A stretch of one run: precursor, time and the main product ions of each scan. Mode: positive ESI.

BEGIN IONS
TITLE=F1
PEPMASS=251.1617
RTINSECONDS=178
105.065 3
132.957 4
144.039 4
147.096 3
151.037 4
158.989 4
159.076 5
167.918 4
174.096 4
177.017 5
180.002 4
198.069 5
205.113 4
205.158 4
210.985 4
215.110 4
215.139 4
216.139 4
233.076 4
235.105 5
247.094 4
251.161 100
END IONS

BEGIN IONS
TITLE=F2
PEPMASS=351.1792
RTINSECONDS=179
123.041 3
127.072 2
127.109 2
179.105 2
188.067 2
193.083 2
209.060 2
235.094 33
236.098 9
251.133 2
258.119 2
273.179 3
277.102 6
291.152 3
293.136 10
312.120 2
326.671 2
333.201 7
333.236 3
349.161 23
349.199 14
351.181 100
END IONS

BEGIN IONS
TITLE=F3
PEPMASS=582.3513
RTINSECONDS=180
89.054 74
117.084 27
133.083 97
145.084 23
167.063 36
168.110 23
177.108 43
181.040 23
207.062 26
221.137 27
243.146 23
253.143 29
267.151 67
268.085 100
291.163 26
323.148 25
335.178 27
337.103 60
366.137 25
579.278 26
579.320 51
580.284 35
END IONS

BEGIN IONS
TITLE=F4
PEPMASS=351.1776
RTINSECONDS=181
99.041 3
125.094 2
151.034 1
153.090 2
167.103 2
183.106 2
205.121 2
213.126 2
235.095 26
236.095 3
249.150 2
277.104 4
292.163 2
293.137 18
294.136 2
331.197 2
333.171 2
333.209 1
335.191 1
349.166 22
349.197 32
351.180 100
END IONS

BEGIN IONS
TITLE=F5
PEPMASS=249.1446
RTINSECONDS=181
106.940 4
109.064 3
123.080 4
125.058 5
139.074 5
150.063 7
167.060 4
180.995 4
181.082 4
188.094 5
198.093 8
199.083 3
204.089 8
216.086 4
237.092 5
240.999 5
247.100 4
249.145 100
END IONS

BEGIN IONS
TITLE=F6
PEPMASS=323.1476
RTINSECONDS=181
83.046 12
96.048 12
111.043 11
113.054 12
123.043 10
147.080 16
167.070 15
178.127 15
181.043 15
214.091 11
223.112 14
237.077 11
247.103 10
249.139 13
255.144 10
289.103 13
293.175 13
305.174 22
307.189 11
321.167 68
321.216 15
323.149 100
END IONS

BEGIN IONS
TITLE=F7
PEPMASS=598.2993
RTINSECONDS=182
175.099 3
181.045 4
184.072 95
185.077 15
259.080 3
262.142 3
283.169 4
307.172 7
337.102 9
338.106 5
349.177 4
349.203 3
359.153 3
361.178 3
428.202 5
434.248 3
523.358 4
595.271 4
595.344 20
596.271 4
596.359 3
598.299 100
END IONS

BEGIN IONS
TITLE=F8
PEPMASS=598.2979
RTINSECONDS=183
131.082 3
167.067 4
181.045 3
184.072 66
185.074 4
210.083 2
231.141 2
245.148 4
267.164 3
281.175 2
283.167 4
307.159 3
337.104 6
338.113 2
349.185 4
479.260 3
595.240 3
595.268 4
595.341 18
596.288 5
596.354 7
598.299 100
END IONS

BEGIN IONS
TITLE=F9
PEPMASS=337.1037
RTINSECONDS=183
99.040 1
125.093 1
137.090 1
141.125 1
153.092 1
169.045 1
169.098 1
180.136 1
193.085 1
202.097 1
207.136 1
219.115 1
255.084 1
265.142 1
277.141 1
299.115 1
319.181 1
320.162 1
335.128 1
335.183 13
335.228 1
337.105 100
END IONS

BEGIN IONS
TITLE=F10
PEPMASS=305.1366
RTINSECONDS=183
93.063 4
113.056 4
123.078 4
137.057 11
147.117 5
170.060 4
179.065 4
185.134 5
189.122 4
197.130 4
199.091 6
205.097 4
207.065 6
213.101 4
229.003 4
230.045 4
242.164 5
246.118 5
251.169 4
285.204 5
303.129 7
305.136 100
END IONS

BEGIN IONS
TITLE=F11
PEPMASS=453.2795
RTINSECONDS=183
155.099 4
196.131 2
234.807 3
249.132 4
252.090 2
267.159 3
273.175 2
290.115 2
291.162 3
293.130 3
298.178 2
311.155 2
377.164 3
405.227 6
415.150 3
433.233 3
433.256 3
435.225 3
435.281 3
451.231 36
451.267 69
453.281 100
END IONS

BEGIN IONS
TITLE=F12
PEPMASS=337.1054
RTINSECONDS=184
123.099 1
131.086 1
139.072 1
139.101 1
155.048 1
167.065 1
169.058 1
181.047 1
183.097 1
185.119 1
191.066 1
214.128 1
215.088 1
275.088 1
278.168 1
299.119 1
303.160 1
325.095 1
331.102 1
335.142 2
335.181 11
337.106 100
END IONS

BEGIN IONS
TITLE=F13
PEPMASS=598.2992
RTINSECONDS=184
167.070 14
184.071 56
223.097 9
264.147 8
280.177 9
337.109 17
341.117 10
359.144 16
373.181 9
375.102 8
396.209 8
397.253 8
418.437 8
479.184 10
533.122 8
546.981 9
582.316 10
595.278 20
595.346 100
596.240 11
596.347 21
598.294 64
END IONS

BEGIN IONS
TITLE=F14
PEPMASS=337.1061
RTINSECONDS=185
83.085 1
133.060 1
150.985 1
163.077 1
163.107 1
178.088 1
219.063 1
221.215 1
226.107 1
234.069 1
234.189 1
245.133 1
261.126 1
318.040 1
319.118 1
319.174 1
320.162 1
327.167 1
328.175 1
333.204 1
335.187 11
337.105 100
END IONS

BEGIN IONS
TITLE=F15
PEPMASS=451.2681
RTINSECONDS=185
99.043 5
133.086 9
145.097 5
209.119 4
233.073 5
249.113 5
251.130 4
267.159 4
272.117 5
282.074 4
295.164 5
335.156 8
351.156 4
363.207 4
377.250 4
391.142 5
391.175 6
415.140 5
431.256 5
435.275 7
449.224 44
451.267 100
END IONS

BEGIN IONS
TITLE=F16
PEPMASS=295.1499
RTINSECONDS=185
139.073 6
153.082 12
167.109 8
171.084 6
172.121 6
181.086 7
183.103 6
193.118 6
207.129 6
232.094 7
261.037 6
267.106 6
273.061 7
275.152 6
275.216 6
277.115 6
277.148 8
278.139 6
279.187 10
286.135 11
293.170 16
295.151 100
END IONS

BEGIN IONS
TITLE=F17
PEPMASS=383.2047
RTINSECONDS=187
123.039 78
154.096 10
162.098 9
165.066 11
165.090 16
183.104 14
191.098 12
210.072 15
213.160 9
225.085 15
259.133 9
278.145 9
281.134 11
297.162 9
299.139 10
311.168 11
311.197 10
322.153 11
323.180 15
349.200 17
381.222 75
383.204 100
END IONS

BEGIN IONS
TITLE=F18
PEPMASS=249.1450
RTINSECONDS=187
100.990 5
132.993 4
137.058 6
142.064 5
156.961 5
158.999 6
167.064 5
172.993 5
195.004 6
195.072 4
197.003 5
213.115 7
215.019 4
220.225 6
225.118 5
227.092 6
227.113 5
228.102 5
236.119 4
239.123 8
245.100 4
249.148 100
END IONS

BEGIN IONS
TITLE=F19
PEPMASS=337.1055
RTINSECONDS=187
85.061 1
98.100 1
135.054 1
135.070 1
137.093 1
154.090 2
155.075 1
161.097 1
167.106 1
179.106 1
184.071 1
233.111 1
253.098 1
258.067 1
279.083 1
285.918 1
299.102 1
313.124 1
330.122 1
335.142 3
335.183 13
337.104 100
END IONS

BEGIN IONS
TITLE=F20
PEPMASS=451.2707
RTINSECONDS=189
123.075 3
183.102 3
227.138 3
249.091 3
265.135 3
283.164 3
309.121 3
322.162 2
323.172 3
335.187 8
367.146 3
371.145 5
413.199 2
431.207 5
432.267 3
433.196 2
433.255 5
435.200 3
435.283 4
449.219 19
449.249 32
451.266 100
END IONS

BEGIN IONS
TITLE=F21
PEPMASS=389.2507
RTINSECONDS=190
97.097 51
111.079 47
119.084 43
123.081 42
125.093 51
137.096 43
145.098 61
149.059 43
163.109 62
175.108 43
187.030 61
193.081 43
206.084 43
283.122 51
319.217 42
336.106 43
340.219 57
341.185 49
369.275 55
387.135 53
387.182 66
387.207 100
END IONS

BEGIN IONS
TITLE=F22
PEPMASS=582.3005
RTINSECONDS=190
133.083 9
137.059 11
151.108 15
155.098 13
168.107 8
177.108 8
184.074 11
271.102 9
288.121 9
312.178 9
337.100 19
338.107 9
359.149 11
382.159 8
414.211 8
508.196 9
521.307 11
563.362 13
579.222 10
579.274 32
579.347 100
580.355 35
END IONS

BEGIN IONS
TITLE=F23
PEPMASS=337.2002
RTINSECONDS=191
97.096 2
109.058 2
136.075 2
167.062 2
171.123 3
191.169 2
203.107 2
209.067 2
209.127 3
220.091 2
231.142 2
271.092 2
285.066 3
293.057 3
303.157 3
304.964 3
307.206 2
313.685 3
321.147 2
335.110 2
335.183 29
337.199 100
END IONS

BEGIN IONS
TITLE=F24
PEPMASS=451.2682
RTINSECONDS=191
193.086 4
221.116 4
227.133 5
235.086 4
243.091 4
249.113 4
251.125 4
261.153 4
291.116 4
309.124 4
309.159 4
310.173 4
333.160 5
335.148 6
393.182 5
405.770 4
431.191 4
433.270 5
435.268 6
449.191 13
449.250 68
451.267 100
END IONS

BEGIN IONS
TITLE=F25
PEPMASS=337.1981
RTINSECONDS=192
105.038 4
125.091 3
139.072 3
148.124 4
151.117 3
167.144 3
169.080 3
181.084 3
233.100 3
233.152 3
235.167 3
243.145 3
247.065 3
265.137 3
292.081 4
303.195 4
305.061 3
306.159 3
309.044 3
319.156 4
335.183 56
337.198 100
END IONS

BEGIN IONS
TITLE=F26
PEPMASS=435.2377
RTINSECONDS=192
122.069 4
131.079 3
153.085 3
202.111 3
226.074 3
227.124 4
243.132 3
249.144 3
267.158 3
309.029 3
319.159 3
320.153 3
361.162 3
366.074 3
374.156 3
377.234 3
407.231 3
417.264 6
433.220 22
433.258 16
433.711 3
435.236 100
END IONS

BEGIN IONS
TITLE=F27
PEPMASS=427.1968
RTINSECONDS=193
79.050 10
109.062 7
153.054 7
181.119 9
209.116 7
209.141 7
210.083 6
227.091 6
241.217 7
253.143 9
262.152 6
265.091 7
298.169 9
311.128 7
351.214 10
375.220 7
375.278 6
407.258 6
409.262 14
425.206 14
425.247 36
427.197 100
END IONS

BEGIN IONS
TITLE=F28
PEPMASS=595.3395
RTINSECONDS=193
143.104 7
167.074 16
181.047 7
215.087 7
223.135 7
279.083 7
283.148 9
321.155 10
325.163 9
337.104 10
338.103 7
351.187 8
351.219 7
365.131 6
367.174 8
393.189 9
410.233 8
417.155 8
481.281 8
592.308 12
593.329 68
595.343 100
END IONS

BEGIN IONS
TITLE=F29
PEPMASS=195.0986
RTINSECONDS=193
98.971 7
109.083 10
118.062 9
135.113 5
161.060 7
177.126 5
180.090 10
193.085 9
195.100 100
END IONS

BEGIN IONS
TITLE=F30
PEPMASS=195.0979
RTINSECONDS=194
100.084 8
101.055 12
110.025 7
123.078 8
132.955 10
137.094 7
138.054 7
140.032 11
145.099 7
148.083 7
153.955 7
159.109 7
173.080 8
179.042 6
184.055 8
184.093 8
185.081 11
191.040 6
195.097 100
END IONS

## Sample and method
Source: Homo sapiens
Mass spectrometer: maXis
Study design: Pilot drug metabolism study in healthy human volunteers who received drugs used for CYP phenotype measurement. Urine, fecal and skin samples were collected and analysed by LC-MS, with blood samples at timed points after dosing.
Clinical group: healthy
Material: skin
Data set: DrugMetabolism
